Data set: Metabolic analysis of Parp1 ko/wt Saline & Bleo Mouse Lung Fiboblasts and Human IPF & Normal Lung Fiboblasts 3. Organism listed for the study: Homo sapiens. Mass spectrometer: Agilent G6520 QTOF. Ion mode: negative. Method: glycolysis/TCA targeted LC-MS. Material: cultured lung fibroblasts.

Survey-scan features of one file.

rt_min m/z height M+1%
1.59 701.532 4.5e3 48
1.61 703.549 1.0e4 45
1.61 675.513 5.2e3 -
1.61 651.510 4.4e3 -
1.62 572.479 2.7e4 40
1.62 239.059 6.9e3 20
1.62 165.040 6.6e3 -
1.62 680.567 6.2e3 -
1.62 313.077 5.5e3 36
1.62 682.581 5.4e3 -
1.62 223.027 5.0e3 20
1.64 570.465 8.0e3 38
1.66 437.289 9.7e3 30
1.67 415.304 7.6e3 29
1.69 389.288 5.6e3 25
1.89 530.300 2.5e4 23
1.89 556.327 1.1e4 27
1.89 480.307 5.1e3 26
1.91 554.344 4.7e4 30
1.91 580.357 5.9e3 36
1.91 552.329 4.6e3 -
1.92 582.375 2.0e4 35
1.96 814.556 8.2e3 51
1.97 790.559 2.0e5 45
1.97 816.573 7.2e4 49
1.97 840.574 6.9e4 50
1.97 764.544 5.8e4 46
1.97 761.581 5.3e4 -
1.97 842.585 3.0e4 41
1.97 864.575 2.9e4 56
1.97 762.571 2.8e4 58
1.97 866.589 2.5e4 48
1.97 768.529 2.4e4 -
1.97 788.542 1.6e4 -
1.97 838.560 9.3e3 48
1.97 740.508 6.8e3 -
1.97 824.582 6.5e3 51
1.97 737.534 6.5e3 -
1.97 852.607 6.2e3 48
1.99 792.574 2.4e5 45
